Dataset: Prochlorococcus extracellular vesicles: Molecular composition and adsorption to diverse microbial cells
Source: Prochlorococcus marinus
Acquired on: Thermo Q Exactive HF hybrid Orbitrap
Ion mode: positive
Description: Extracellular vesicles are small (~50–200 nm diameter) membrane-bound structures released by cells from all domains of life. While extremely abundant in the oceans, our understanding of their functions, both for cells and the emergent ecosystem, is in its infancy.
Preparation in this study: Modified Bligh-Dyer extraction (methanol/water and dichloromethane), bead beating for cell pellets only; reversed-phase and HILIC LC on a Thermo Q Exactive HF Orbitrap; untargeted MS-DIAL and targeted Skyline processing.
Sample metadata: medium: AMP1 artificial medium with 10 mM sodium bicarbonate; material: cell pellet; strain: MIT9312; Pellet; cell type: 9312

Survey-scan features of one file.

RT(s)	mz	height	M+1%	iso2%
1380	318.879	7.7e5	-	-
1380	370.869	7.6e5	-	-
1381	250.892	2.6e7	3	7
1381	312.892	6.9e6	4	6
1381	224.912	6.3e6	-	-
1381	268.902	5.1e6	-	-
1381	228.910	2.8e6	-	-
1381	458.875	2.2e6	-	-
1381	518.787	2.0e6	-	-
1381	664.796	1.8e6	10	22
1381	748.778	1.4e6	12	18
1381	120.972	9.7e5	-	-
1381	452.816	9.5e5	-	-
1381	708.758	7.2e5	-	-
1381	562.777	6.4e5	-	-
1382	184.920	2.0e7	-	-
1382	478.794	2.8e6	-	-
1382	580.813	2.4e6	-	-
1382	290.910	2.2e6	-	-
1382	374.892	2.1e6	-	-
1382	642.814	1.7e6	-	-
1382	186.918	1.5e6	-	-
1382	686.778	1.4e6	-	-
1382	726.796	1.4e6	-	-
1382	602.795	1.3e6	-	-
1382	374.854	1.0e6	14	21
1382	600.733	9.7e5	-	-
1382	540.795	9.6e5	-	-
1382	624.777	9.4e5	-	-
1382	770.759	8.0e5	-	-
1382	185.954	7.6e5	-	-
1382	810.778	7.1e5	-	-
1383	144.927	1.0e8	1	7
1383	372.830	5.7e6	5	14
1383	412.823	4.7e6	4	14
1383	558.831	4.3e6	7	15
1383	412.848	2.9e6	-	-
1383	496.831	2.1e6	-	-
1383	434.831	1.8e6	-	-
1383	494.768	1.6e6	-	-
1383	518.813	1.6e6	-	-
1383	456.814	1.5e6	-	-
1383	346.850	1.3e6	-	-
1383	680.770	1.1e6	-	-
1383	534.761	1.0e6	-	-
1383	658.788	9.3e5	-	-
1383	742.770	7.7e5	-	-
1383	702.752	7.6e5	-	-
1383	266.866	1.5e7	2	14
1383	306.858	1.1e7	2	14
1383	350.848	4.7e6	4	15
1383	103.087	3.3e6	-	-
1383	119.082	2.9e6	-	-
1383	85.077	2.2e6	-	-
1383	428.796	2.1e6	-	-
1383	240.886	1.8e6	-	-
1383	308.882	1.7e6	13	21
1383	284.876	1.6e6	-	-
1383	596.787	1.4e6	-	-
1383	474.849	1.4e6	-	-
1383	414.846	1.0e6	-	-
1383	534.786	8.0e5	-	-
1383	472.788	7.7e5	-	-
1383	87.056	6.7e5	-	-
1383	576.804	6.6e5	-	-
1384	328.866	3.5e6	-	-
1385	83.061	3.2e6	-	-
1385	388.804	2.6e6	-	-
1385	510.742	8.0e5	-	-
1386	200.894	1.0e7	-	-
1386	322.832	4.2e6	-	-
1386	574.805	2.2e6	8	-
1386	366.822	2.0e6	-	-
1386	428.822	1.7e6	-	-
1386	344.840	1.6e6	-	-
1386	244.884	1.5e6	-	-
1386	590.779	1.2e6	-	-
1386	390.866	1.1e6	-	-
1386	404.778	1.1e6	-	-
1386	512.805	1.0e6	-	-
1386	324.830	9.4e5	-	-
1386	490.823	9.4e5	-	-
1386	444.770	9.0e5	-	-
1386	450.805	8.7e5	-	-
1386	390.828	8.4e5	-	-
1386	612.761	8.2e5	-	-
1386	80.954	7.4e5	-	-
1386	430.820	7.1e5	-	-
1386	696.743	6.5e5	-	-
1387	160.901	4.5e7	1	15
1387	176.875	7.7e6	-	-
1387	282.840	6.8e6	-	-
1387	216.868	2.3e6	-	-
1387	242.910	1.7e6	-	-
1387	298.813	1.6e6	-	-
1387	202.892	1.5e6	-	-
1387	324.856	1.5e6	12	25
1387	284.837	1.5e6	-	-
1387	306.884	1.2e6	-	-
1387	338.806	1.1e6	-	-
1387	260.858	9.4e5	-	-
1387	382.796	6.7e5	-	-
1387	444.796	6.6e5	-	-
1388	96.928	9.0e5	-	-
1388	340.830	7.1e5	-	-
1389	202.918	2.3e6	13	21
1390	94.930	5.9e6	-	-
1390	178.873	1.7e6	-	-
1390	258.884	1.1e6	13	-
1390	218.891	1.1e6	14	33
1390	161.999	7.0e5	-	-
1391	90.092	6.8e5	-	-
1393	136.946	7.2e5	14	21
1394	222.112	2.1e6	-	-
1397	142.117	7.6e5	-	-
1399	163.033	1.1e6	-	-
1399	122.007	1.1e6	13	13
1409	114.092	9.0e5	-	-
1433	119.082	1.0e6	-	-
1435	128.954	1.1e7	-	-
1435	234.918	1.5e6	-	-
1457	128.954	5.6e6	-	-
1457	144.927	1.2e6	-	-
1457	145.097	9.4e5	-	-
1457	168.946	9.2e5	-	-
1457	87.092	7.9e5	-	-
1457	143.082	6.6e5	-	-
1468	180.044	3.0e6	7	-
1471	237.987	6.5e5	-	-
1473	123.041	9.2e6	13	-
1473	165.068	2.7e6	-	-
1476	128.954	5.8e6	-	-
1476	144.927	9.1e5	-	-
1476	168.946	8.3e5	-	-
1476	145.097	6.7e5	-	-
1478	221.023	7.1e5	-	-
1481	125.038	1.3e6	-	-
1487	128.954	3.7e6	-	-
1487	145.097	1.1e6	-	-
1487	87.092	9.8e5	-	-
1487	143.082	7.8e5	-	-
1487	144.927	6.5e5	-	-
1490	166.064	4.0e6	-	-
1491	164.067	2.7e7	-	-
1491	139.018	4.4e6	-	-
1491	141.051	2.1e6	-	-
1491	181.031	1.3e6	-	-
1491	199.041	1.2e6	-	-
1491	182.078	1.1e6	-	-
1491	197.008	1.1e6	-	-
1493	118.087	7.0e6	-	-
1493	128.954	2.5e6	-	-
1493	145.097	1.0e6	-	-
1493	212.095	9.2e5	-	-
1493	143.081	7.4e5	-	-
1496	151.035	1.7e6	-	-
